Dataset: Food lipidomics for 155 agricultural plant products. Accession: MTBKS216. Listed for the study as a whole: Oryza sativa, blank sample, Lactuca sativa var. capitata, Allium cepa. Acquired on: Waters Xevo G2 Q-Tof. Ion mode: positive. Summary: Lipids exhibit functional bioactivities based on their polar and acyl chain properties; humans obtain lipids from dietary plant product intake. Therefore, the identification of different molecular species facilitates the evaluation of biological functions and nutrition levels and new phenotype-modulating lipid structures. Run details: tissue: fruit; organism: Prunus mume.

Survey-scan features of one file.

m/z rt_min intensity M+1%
569.431 4.38 7.2e2 -
1544.146 4.38 5.0e2 -
171.145 4.42 1.0e3 -
806.567 4.42 1.0e3 44
736.571 4.42 7.7e2 -
1263.725 4.42 6.8e2 -
673.485 4.42 5.7e2 -
1456.031 4.42 5.2e2 -
1458.054 4.42 4.2e2 -
907.511 4.48 4.6e2 -
812.590 4.51 1.1e3 -
752.603 4.51 6.0e2 -
1572.151 4.51 5.7e2 -
147.932 4.53 1.2e3 -
171.149 4.53 6.7e2 -
1264.769 4.53 5.1e2 -
427.373 4.53 4.3e2 -
771.595 4.53 4.2e2 -
337.272 4.56 8.4e2 -
715.507 4.56 7.0e2 -
784.471 4.56 6.2e2 -
748.608 4.56 6.1e2 -
804.568 4.56 5.1e2 -
827.626 4.56 4.9e2 -
619.537 4.56 4.6e2 -
647.540 4.57 1.1e3 -
710.461 4.57 1.0e3 -
619.517 4.57 9.1e2 44
717.516 4.60 6.8e2 -
279.154 4.60 4.5e2 -
766.530 4.62 5.3e2 -
770.555 4.64 1.4e3 -
522.452 4.64 1.2e3 -
712.490 4.64 9.0e2 -
808.581 4.67 7.1e2 -
693.443 4.67 4.4e2 -
479.408 4.69 1.1e3 -
783.565 4.69 7.0e2 -
540.541 4.69 3.8e2 -
765.626 4.71 7.3e2 -
